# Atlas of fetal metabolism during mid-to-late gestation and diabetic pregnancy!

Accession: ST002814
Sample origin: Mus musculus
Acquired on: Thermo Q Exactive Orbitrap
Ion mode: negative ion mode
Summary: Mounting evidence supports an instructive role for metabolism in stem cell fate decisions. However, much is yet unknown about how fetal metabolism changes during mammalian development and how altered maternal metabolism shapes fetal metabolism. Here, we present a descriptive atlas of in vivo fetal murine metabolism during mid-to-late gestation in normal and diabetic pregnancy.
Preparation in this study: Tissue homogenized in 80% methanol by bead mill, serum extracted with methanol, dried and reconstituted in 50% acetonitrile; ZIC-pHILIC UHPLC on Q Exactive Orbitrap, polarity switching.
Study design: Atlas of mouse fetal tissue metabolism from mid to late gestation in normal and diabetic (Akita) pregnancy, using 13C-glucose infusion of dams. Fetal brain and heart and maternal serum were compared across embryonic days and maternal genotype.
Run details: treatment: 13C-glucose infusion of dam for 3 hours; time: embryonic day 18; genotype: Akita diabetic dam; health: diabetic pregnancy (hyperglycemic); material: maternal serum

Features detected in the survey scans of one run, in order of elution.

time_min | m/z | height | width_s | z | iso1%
8.99 | 194.995 | 4.9e4 | 13 | - | -
8.99 | 406.032 | 4.9e4 | 42 | - | -
8.99 | 293.050 | 4.1e4 | 19 | - | -
8.99 | 184.934 | 3.5e4 | 27 | - | -
8.99 | 572.786 | 3.2e4 | 23 | - | -
9.04 | 586.851 | 4.1e5 | 13 | - | -
9.04 | 158.924 | 2.9e5 | 16 | - | -
9.04 | 608.835 | 1.9e5 | 19 | - | -
9.04 | 392.903 | 1.5e5 | 16 | - | -
9.04 | 684.828 | 1.4e5 | 13 | - | -
9.04 | 308.056 | 1.3e5 | 48 | - | -
9.04 | 178.939 | 1.0e5 | 16 | - | -
9.04 | 398.884 | 9.2e4 | 13 | - | -
9.04 | 136.960 | 7.2e4 | 48 | - | -
9.04 | 78.950 | 6.0e4 | 13 | - | -
9.04 | 78.939 | 5.5e4 | 16 | - | -
9.04 | 652.753 | 5.4e4 | 16 | - | -
9.04 | 196.893 | 4.9e4 | 23 | - | -
9.04 | 624.800 | 4.8e4 | 19 | - | -
9.04 | 73.231 | 4.6e4 | 13 | - | -
9.04 | 386.971 | 3.9e4 | 19 | - | -
9.04 | 281.247 | 3.6e4 | 87 | - | -
9.04 | 224.081 | 3.0e4 | 84 | - | -
9.04 | 182.942 | 2.0e4 | 30 | - | -
9.04 | 200.002 | 2.0e4 | 61 | - | -
9.04 | 114.956 | 1.9e4 | 80 | - | -
9.04 | 325.183 | 1.9e4 | 55 | - | -
9.09 | 96.978 | 5.5e5 | 16 | - | -
9.09 | 96.994 | 5.2e5 | 13 | - | -
9.09 | 115.002 | 4.9e5 | 10 | - | -
9.09 | 258.991 | 4.8e5 | 23 | 1 | 10
9.09 | 140.916 | 4.7e5 | 16 | - | -
9.09 | 356.967 | 3.7e5 | 19 | 1 | 12
9.09 | 194.973 | 2.8e5 | 13 | - | -
9.09 | 195.016 | 2.6e5 | 13 | - | -
9.09 | 220.882 | 2.3e5 | 19 | - | -
9.09 | 122.905 | 1.8e5 | 16 | - | -
9.09 | 318.859 | 1.8e5 | 19 | - | -
9.09 | 238.893 | 1.6e5 | 19 | - | -
9.09 | 432.854 | 1.6e5 | 23 | - | -
9.09 | 496.861 | 1.5e5 | 13 | - | -
9.09 | 427.005 | 1.5e5 | 48 | - | -
9.09 | 96.980 | 1.5e5 | 19 | - | -
9.09 | 96.962 | 1.4e5 | 16 | - | -
9.09 | 96.975 | 1.3e5 | 19 | - | -
9.09 | 706.811 | 1.2e5 | 19 | - | -
9.09 | 412.868 | 1.2e5 | 26 | 1 | 22
9.09 | 96.962 | 9.8e4 | 16 | - | -
9.09 | 96.954 | 9.2e4 | 13 | - | -
9.09 | 398.825 | 9.0e4 | 13 | - | -
9.09 | 416.835 | 8.8e4 | 13 | - | -
9.09 | 300.849 | 8.6e4 | 13 | - | -
9.09 | 336.869 | 8.5e4 | 16 | - | -
9.09 | 804.783 | 7.8e4 | 13 | - | -
9.09 | 176.997 | 7.1e4 | 10 | - | -
9.09 | 496.802 | 6.5e4 | 13 | - | -
9.09 | 202.872 | 3.8e4 | 13 | - | -
9.09 | 78.955 | 3.5e4 | 16 | - | -
9.09 | 407.088 | 3.5e4 | 13 | - | -
9.09 | 184.951 | 3.5e4 | 77 | - | -
9.09 | 495.864 | 3.4e4 | 13 | - | -
9.09 | 401.067 | 3.3e4 | 13 | - | -
9.09 | 722.777 | 3.2e4 | 13 | - | -
9.09 | 94.969 | 1.9e4 | 39 | - | -
9.09 | 139.005 | 1.8e4 | 26 | - | -
9.15 | 182.995 | 5.2e5 | 16 | - | -
9.15 | 96.958 | 4.0e5 | 26 | - | -
9.15 | 510.858 | 3.7e5 | 23 | - | -
9.15 | 133.028 | 1.9e5 | 19 | - | -
9.15 | 510.842 | 1.2e5 | 19 | 1 | 40
9.15 | 96.981 | 1.1e5 | 16 | - | -
9.15 | 277.032 | 1.1e5 | 23 | - | -
9.15 | 534.802 | 9.8e4 | 26 | - | -
9.15 | 632.779 | 9.4e4 | 23 | - | -
9.15 | 328.973 | 7.0e4 | 19 | - | -
9.15 | 601.985 | 6.9e4 | 23 | - | -
9.15 | 487.035 | 6.5e4 | 23 | - | -
9.15 | 199.169 | 4.9e4 | 90 | - | -
9.15 | 526.830 | 4.5e4 | 23 | - | -
9.15 | 341.086 | 4.4e4 | 13 | - | -
9.15 | 730.755 | 4.1e4 | 16 | - | -
9.15 | 171.101 | 3.4e4 | 93 | - | -
9.15 | 105.018 | 3.3e4 | 87 | - | -
9.15 | 474.810 | 3.0e4 | 23 | - | -
9.15 | 414.885 | 2.8e4 | 23 | - | -
9.15 | 105.054 | 2.8e4 | 87 | - | -
9.15 | 538.816 | 2.6e4 | 16 | - | -
9.15 | 177.002 | 2.0e4 | 22 | - | -
9.20 | 230.990 | 5.2e5 | 16 | 1 | 25
9.20 | 314.904 | 5.0e5 | 35 | - | -
9.20 | 385.988 | 4.3e5 | 16 | - | -
9.20 | 132.995 | 3.8e5 | 16 | 1 | 13
9.20 | 133.007 | 2.7e5 | 13 | - | -
9.20 | 510.992 | 2.2e5 | 35 | 1 | 11
9.20 | 230.995 | 2.1e5 | 23 | - | -
9.20 | 358.983 | 2.1e5 | 19 | - | -
9.20 | 96.972 | 1.5e5 | 29 | - | -
9.20 | 238.976 | 1.5e5 | 13 | - | -
9.20 | 704.957 | 1.1e5 | 32 | 1 | 29
9.20 | 163.023 | 1.0e5 | 26 | - | -
9.20 | 172.023 | 9.5e4 | 16 | - | -
9.20 | 133.005 | 9.2e4 | 13 | - | -
9.20 | 133.023 | 8.5e4 | 13 | - | -
9.20 | 133.035 | 7.8e4 | 13 | - | -
9.20 | 428.854 | 7.1e4 | 26 | - | -
9.20 | 413.015 | 4.5e4 | 38 | - | -
9.20 | 234.000 | 4.4e4 | 19 | - | -
9.20 | 146.044 | 4.3e4 | 16 | - | -
9.20 | 630.815 | 4.2e4 | 29 | - | -
9.20 | 458.850 | 4.2e4 | 29 | - | -
9.20 | 720.935 | 4.0e4 | 26 | - | -
9.20 | 129.999 | 3.3e4 | 22 | - | -
9.20 | 158.125 | 2.1e4 | 87 | - | -
9.20 | 164.953 | 1.8e4 | 32 | - | -
9.20 | 156.065 | 1.7e4 | 52 | - | -
9.25 | 116.005 | 5.5e5 | 16 | - | -
9.25 | 71.012 | 2.0e5 | 16 | - | -
9.25 | 118.012 | 1.8e5 | 16 | - | -
9.25 | 504.009 | 6.4e4 | 29 | - | -
9.25 | 295.003 | 6.0e4 | 22 | - | -
9.25 | 137.023 | 5.8e4 | 16 | - | -
9.25 | 252.972 | 5.2e4 | 13 | - | -
9.25 | 72.991 | 4.3e4 | 13 | - | -
9.25 | 249.148 | 2.8e4 | 87 | - | -
9.25 | 552.800 | 2.5e4 | 26 | - | -
9.25 | 802.933 | 2.2e4 | 22 | - | -
9.25 | 122.031 | 1.8e4 | 19 | - | -
9.25 | 159.065 | 1.7e4 | 25 | - | -
9.31 | 606.980 | 1.9e5 | 38 | 1 | 26
9.31 | 505.986 | 9.5e4 | 16 | - | -
9.31 | 530.952 | 7.2e4 | 38 | - | -
9.31 | 532.839 | 5.6e4 | 26 | - | -
9.31 | 272.946 | 4.0e4 | 13 | - | -
9.31 | 232.901 | 3.7e4 | 32 | - | -
9.31 | 553.095 | 3.6e4 | 13 | - | -
9.31 | 374.946 | 2.9e4 | 13 | - | -
9.31 | 308.967 | 2.9e4 | 13 | - | -
9.31 | 145.122 | 2.1e4 | 80 | - | -
9.31 | 172.996 | 2.0e4 | 22 | - | -
9.36 | 216.927 | 3.6e5 | 45 | - | -
9.36 | 509.004 | 2.6e5 | 32 | 1 | 23
9.36 | 628.963 | 8.3e4 | 22 | - | -
9.36 | 198.916 | 8.1e4 | 42 | - | -
9.36 | 524.981 | 7.6e4 | 42 | - | -
9.36 | 726.939 | 5.3e4 | 22 | - | -
9.36 | 356.860 | 4.6e4 | 22 | - | -
9.36 | 276.969 | 2.9e4 | 19 | - | -
9.36 | 546.962 | 2.9e4 | 19 | - | -
9.36 | 186.112 | 2.7e4 | 93 | - | -
9.36 | 644.939 | 2.4e4 | 19 | - | -
9.36 | 630.952 | 2.1e4 | 16 | - | -
9.36 | 648.937 | 1.7e4 | 16 | - | -
9.41 | 174.945 | 3.0e5 | 48 | - | -
9.41 | 118.950 | 1.4e5 | 48 | - | -
9.41 | 346.991 | 1.3e5 | 19 | - | -
9.41 | 336.886 | 6.8e4 | 22 | - | -
9.41 | 189.050 | 4.3e4 | 12 | - | -
9.41 | 358.885 | 3.6e4 | 19 | - | -
9.41 | 252.923 | 3.6e4 | 16 | - | -
9.41 | 299.154 | 3.5e4 | 22 | - | -
9.41 | 272.923 | 3.4e4 | 32 | - | -
9.41 | 220.898 | 2.8e4 | 16 | - | -
9.41 | 276.894 | 2.6e4 | 16 | - | -
9.41 | 532.974 | 2.0e4 | 16 | - | -
9.46 | 307.150 | 2.4e5 | 16 | - | -
9.46 | 313.170 | 1.6e5 | 16 | - | -
9.46 | 304.990 | 1.6e5 | 16 | - | -
9.46 | 530.986 | 1.3e5 | 22 | 1 | 21
9.46 | 261.072 | 1.2e5 | 16 | - | -
9.46 | 210.023 | 1.1e5 | 16 | - | -
9.46 | 346.946 | 1.1e5 | 16 | - | -
9.46 | 308.153 | 8.9e4 | 16 | - | -
9.46 | 328.936 | 8.0e4 | 13 | - | -
9.46 | 309.157 | 7.9e4 | 16 | - | -
9.46 | 128.984 | 7.4e4 | 16 | - | -
9.46 | 310.160 | 6.5e4 | 16 | - | -
9.46 | 423.021 | 5.6e4 | 12 | - | -
9.46 | 359.048 | 5.5e4 | 16 | - | -
9.46 | 134.986 | 5.4e4 | 19 | - | -
9.46 | 293.134 | 5.0e4 | 16 | - | -
9.46 | 335.156 | 4.3e4 | 12 | - | -
9.46 | 405.126 | 4.1e4 | 16 | - | -
9.46 | 426.912 | 3.9e4 | 13 | - | -
9.46 | 341.175 | 3.6e4 | 13 | - | -
9.46 | 551.064 | 3.6e4 | 12 | - | -
9.46 | 88.986 | 3.1e4 | 12 | - | -
9.46 | 238.909 | 3.1e4 | 16 | - | -
9.46 | 206.933 | 3.0e4 | 16 | - | -
9.46 | 135.049 | 2.4e4 | 12 | - | -
9.46 | 670.919 | 2.3e4 | 16 | - | -
9.46 | 187.107 | 2.0e4 | 13 | - | -
9.46 | 124.039 | 1.6e4 | 13 | - | -
9.52 | 258.977 | 2.2e5 | 16 | - | -
9.52 | 415.035 | 1.9e5 | 16 | - | -
9.52 | 152.985 | 1.8e5 | 16 | - | -
9.52 | 335.033 | 1.7e5 | 16 | 1 | 18
9.52 | 433.009 | 1.6e5 | 19 | - | -
9.52 | 139.042 | 1.2e5 | 16 | - | -
9.52 | 138.038 | 1.1e5 | 19 | - | -
9.52 | 213.033 | 7.2e4 | 16 | - | -
9.52 | 543.019 | 6.5e4 | 12 | - | -
9.52 | 627.111 | 5.7e4 | 19 | - | -
9.52 | 388.964 | 5.5e4 | 16 | - | -
9.52 | 158.942 | 4.7e4 | 16 | - | -
9.52 | 390.952 | 4.2e4 | 16 | - | -
9.52 | 823.063 | 4.1e4 | 16 | 1 | 45
9.52 | 180.950 | 3.9e4 | 45 | - | -
9.52 | 172.956 | 3.9e4 | 25 | - | -
9.52 | 310.987 | 3.9e4 | 12 | - | -
9.52 | 313.071 | 3.6e4 | 12 | - | -
9.52 | 552.967 | 3.4e4 | 13 | - | -
9.52 | 454.991 | 3.2e4 | 13 | - | -
9.52 | 369.004 | 3.0e4 | 25 | - | -
9.52 | 448.986 | 2.7e4 | 19 | - | -
9.52 | 434.997 | 2.6e4 | 13 | - | -
9.52 | 650.944 | 2.5e4 | 16 | - | -
9.52 | 122.966 | 2.2e4 | 13 | - | -
9.52 | 568.970 | 2.1e4 | 16 | - | -
9.52 | 120.011 | 2.0e4 | 25 | - | -
9.52 | 845.045 | 1.9e4 | 13 | - | -
9.52 | 96.983 | 1.9e4 | 25 | - | -
9.57 | 432.975 | 1.1e5 | 32 | - | -
9.57 | 198.953 | 1.6e4 | 12 | - | -
9.62 | 607.129 | 3.2e5 | 31 | - | -
9.62 | 431.014 | 3.1e5 | 22 | - | -
9.62 | 499.103 | 3.0e5 | 18 | - | -
9.62 | 449.025 | 2.3e5 | 22 | - | -
9.62 | 449.150 | 1.6e5 | 12 | - | -
9.72 | 605.137 | 4.9e5 | 15 | - | -
9.72 | 351.013 | 3.6e5 | 21 | - | -
9.72 | 352.013 | 3.1e5 | 18 | - | -
9.72 | 626.091 | 2.2e5 | 21 | - | -
9.72 | 182.897 | 1.3e5 | 21 | - | -
9.72 | 344.003 | 1.0e5 | 22 | - | -
9.72 | 496.041 | 1.0e5 | 21 | - | -
9.72 | 127.050 | 8.4e4 | 28 | - | -
9.72 | 222.985 | 8.3e4 | 21 | - | -
9.77 | 86.023 | 5.5e5 | 15 | - | -
9.77 | 173.055 | 5.4e5 | 15 | - | -
9.77 | 132.029 | 5.2e5 | 15 | - | -
9.77 | 277.067 | 5.1e5 | 15 | - | -
9.77 | 158.044 | 4.8e5 | 15 | - | -
9.77 | 100.039 | 4.4e5 | 15 | - | -
9.77 | 157.096 | 4.1e5 | 15 | - | -
9.77 | 159.112 | 3.8e5 | 15 | - | -
9.77 | 913.207 | 3.8e5 | 18 | 1 | 34
9.77 | 215.066 | 3.6e5 | 15 | - | -
9.77 | 157.060 | 3.4e5 | 15 | - | -
9.77 | 141.065 | 3.3e5 | 12 | - | -
9.77 | 102.018 | 3.0e5 | 15 | - | -
9.77 | 75.007 | 2.9e5 | 24 | - | -
9.77 | 245.077 | 2.8e5 | 12 | - | -
9.77 | 185.055 | 2.7e5 | 15 | - | -
9.77 | 73.021 | 2.7e5 | 15 | - | -
9.77 | 243.506 | 2.5e5 | 15 | - | -
9.77 | 201.050 | 2.2e5 | 12 | - | -
9.77 | 233.076 | 2.2e5 | 15 | - | -
9.77 | 247.055 | 2.1e5 | 25 | - | -
9.77 | 217.082 | 2.0e5 | 15 | - | -
9.77 | 173.495 | 2.0e5 | 21 | - | -
9.77 | 497.041 | 2.0e5 | 21 | - | -
9.77 | 171.076 | 1.9e5 | 15 | - | -
9.77 | 123.540 | 1.7e5 | 15 | - | -
9.77 | 640.088 | 1.6e5 | 18 | - | -
9.77 | 159.076 | 1.5e5 | 18 | - | -
9.77 | 636.082 | 1.2e5 | 22 | - | -
9.77 | 98.023 | 1.2e5 | 21 | - | -
9.77 | 133.050 | 1.2e5 | 233 | - | -
9.77 | 175.994 | 9.0e4 | 21 | - | -
9.82 | 429.967 | 4.5e5 | 25 | - | -
9.82 | 347.999 | 3.8e5 | 25 | - | -
9.82 | 123.056 | 3.4e5 | 15 | - | -
9.82 | 145.025 | 3.3e5 | 12 | - | -
9.82 | 123.077 | 3.3e5 | 12 | - | -
9.82 | 129.065 | 2.4e5 | 15 | - | -
9.82 | 145.045 | 2.3e5 | 18 | - | -
9.82 | 87.030 | 2.2e5 | 15 | - | -
9.82 | 199.968 | 1.9e5 | 21 | - | -
9.82 | 583.322 | 1.6e5 | 18 | - | -
9.82 | 132.047 | 1.5e5 | 12 | - | -
9.82 | 239.058 | 1.1e5 | 25 | - | -
9.82 | 130.049 | 9.1e4 | 25 | - | -
9.88 | 428.967 | 3.4e5 | 28 | - | -
9.88 | 145.059 | 3.3e5 | 15 | - | -
9.88 | 129.054 | 6.1e4 | 503 | - | -
9.92 | 897.237 | 3.0e5 | 28 | - | -
9.92 | 84.007 | 2.7e5 | 481 | - | -
9.92 | 477.073 | 1.8e5 | 25 | - | -
9.92 | 118.997 | 1.2e5 | 16 | - | -
9.97 | 391.063 | 1.6e5 | 16 | - | -
9.97 | 182.990 | 1.1e5 | 41 | - | -
9.97 | 502.168 | 6.7e4 | 16 | - | -
9.97 | 90.026 | 5.6e4 | 397 | - | -
10.03 | 431.014 | 3.5e5 | 16 | 1 | 15
10.03 | 449.025 | 2.5e5 | 16 | 1 | 14
10.03 | 703.130 | 2.5e5 | 10 | - | -
10.03 | 201.134 | 2.1e5 | 19 | - | -
10.03 | 190.034 | 1.2e5 | 16 | - | -
10.03 | 146.044 | 9.8e4 | 13 | - | -
10.03 | 329.037 | 8.3e4 | 13 | - | -
10.03 | 168.979 | 7.5e4 | 16 | - | -
10.03 | 818.030 | 5.5e4 | 13 | - | -
10.03 | 130.086 | 5.4e4 | 394 | - | -
10.03 | 473.032 | 4.3e4 | 13 | - | -
10.03 | 182.946 | 3.5e4 | 20 | - | -
10.03 | 157.049 | 2.8e4 | 371 | - | -
10.03 | 117.054 | 2.2e4 | 385 | - | -
10.03 | 230.985 | 1.8e4 | 43 | - | -
10.08 | 411.040 | 4.0e5 | 17 | - | -
10.08 | 335.046 | 1.5e5 | 16 | - | -
10.08 | 313.003 | 1.2e5 | 17 | - | -
10.08 | 509.017 | 1.2e5 | 13 | - | -
10.08 | 525.940 | 9.7e4 | 13 | - | -
10.08 | 147.028 | 6.9e4 | 23 | - | -
10.08 | 170.995 | 5.9e4 | 33 | - | -
10.08 | 259.021 | 5.3e4 | 13 | - | -
10.08 | 103.997 | 5.3e4 | 50 | - | -
10.08 | 524.151 | 2.7e4 | 16 | - | -
10.08 | 186.112 | 2.2e4 | 47 | - | -
10.08 | 159.065 | 1.6e4 | 56 | - | -
10.14 | 194.945 | 3.2e5 | 16 | - | -
10.14 | 165.039 | 2.9e5 | 17 | - | -
10.14 | 176.934 | 9.4e4 | 16 | - | -
10.14 | 467.956 | 6.6e4 | 16 | - | -
10.14 | 390.979 | 5.3e4 | 13 | - | -
10.14 | 427.004 | 4.8e4 | 16 | - | -
10.14 | 547.921 | 4.6e4 | 13 | - | -
10.14 | 307.150 | 4.4e4 | 20 | - | -
10.14 | 530.999 | 4.2e4 | 13 | - | -
10.14 | 357.028 | 3.9e4 | 16 | - | -
10.14 | 282.006 | 3.6e4 | 20 | - | -
10.14 | 623.917 | 2.9e4 | 13 | - | -
10.14 | 96.993 | 2.8e4 | 26 | - | -
10.14 | 471.006 | 2.5e4 | 16 | - | -
10.14 | 95.003 | 2.3e4 | 56 | - | -
10.14 | 351.020 | 2.0e4 | 13 | - | -
10.14 | 98.972 | 1.8e4 | 47 | - | -
10.20 | 96.958 | 4.1e5 | 13 | - | -
10.20 | 174.945 | 2.6e5 | 20 | - | -
10.20 | 216.927 | 1.8e5 | 16 | - | -
10.20 | 118.950 | 1.6e5 | 20 | - | -
10.20 | 236.022 | 1.6e5 | 16 | - | -
10.20 | 611.142 | 1.3e5 | 13 | - | -
10.20 | 158.942 | 1.3e5 | 20 | - | -
10.20 | 183.029 | 1.2e5 | 60 | - | -
10.20 | 308.056 | 1.1e5 | 20 | - | -
10.20 | 254.912 | 9.9e4 | 16 | - | -
10.20 | 122.966 | 9.7e4 | 20 | - | -
10.20 | 172.956 | 8.0e4 | 20 | - | -
10.20 | 136.960 | 7.9e4 | 20 | - | -
10.20 | 252.923 | 6.3e4 | 13 | - | -
10.20 | 314.904 | 5.5e4 | 16 | - | -
10.20 | 196.927 | 5.3e4 | 13 | - | -
10.20 | 224.914 | 4.8e4 | 13 | - | -
10.20 | 198.953 | 4.7e4 | 20 | - | -
10.20 | 238.909 | 4.5e4 | 13 | - | -
10.20 | 188.938 | 4.4e4 | 13 | - | -
10.20 | 206.045 | 4.2e4 | 17 | - | -
10.20 | 185.026 | 4.1e4 | 59 | - | -
10.20 | 180.950 | 3.9e4 | 20 | - | -
10.20 | 286.012 | 3.8e4 | 13 | - | -
10.20 | 255.088 | 3.8e4 | 16 | - | -
10.20 | 292.922 | 3.7e4 | 13 | - | -
10.20 | 259.012 | 3.6e4 | 16 | - | -
10.20 | 250.036 | 3.4e4 | 16 | - | -
10.20 | 166.956 | 3.3e4 | 16 | - | -
10.20 | 276.894 | 3.3e4 | 13 | - | -
10.20 | 140.976 | 3.2e4 | 13 | - | -
10.20 | 336.886 | 3.1e4 | 13 | - | -
10.20 | 184.988 | 3.1e4 | 17 | - | -
10.20 | 258.919 | 3.0e4 | 13 | - | -
10.20 | 260.891 | 3.0e4 | 13 | - | -
10.20 | 220.898 | 2.9e4 | 13 | - | -
10.20 | 356.896 | 2.9e4 | 13 | - | -
10.20 | 214.938 | 2.3e4 | 13 | - | -
10.20 | 138.940 | 2.3e4 | 13 | - | -
10.20 | 276.931 | 2.3e4 | 13 | - | -
10.20 | 278.919 | 2.2e4 | 13 | - | -
10.20 | 154.060 | 1.8e4 | 37 | - | -
10.20 | 466.981 | 1.8e4 | 16 | - | -
10.20 | 134.924 | 1.7e4 | 13 | - | -
10.20 | 160.948 | 1.6e4 | 20 | - | -
10.20 | 206.948 | 1.6e4 | 13 | - | -
10.25 | 257.990 | 1.2e5 | 20 | 1 | 24
10.25 | 182.898 | 1.0e5 | 26 | - | -
10.25 | 115.002 | 8.7e4 | 138 | - | -
10.25 | 261.001 | 7.6e4 | 20 | - | -
10.25 | 186.963 | 7.5e4 | 13 | - | -
10.25 | 370.006 | 4.9e4 | 40 | - | -
10.25 | 210.971 | 3.3e4 | 13 | - | -
10.25 | 200.985 | 2.6e4 | 17 | - | -
10.25 | 298.911 | 1.8e4 | 13 | - | -
10.30 | 351.055 | 2.6e5 | 16 | 1 | 25
10.30 | 216.917 | 2.5e5 | 13 | - | -
10.30 | 270.924 | 1.6e5 | 13 | - | -
10.30 | 411.030 | 1.3e5 | 13 | - | -
10.30 | 365.118 | 1.2e5 | 16 | - | -
10.30 | 158.933 | 8.1e4 | 16 | - | -
10.30 | 175.023 | 7.5e4 | 23 | - | -
10.30 | 166.974 | 6.4e4 | 20 | - | -
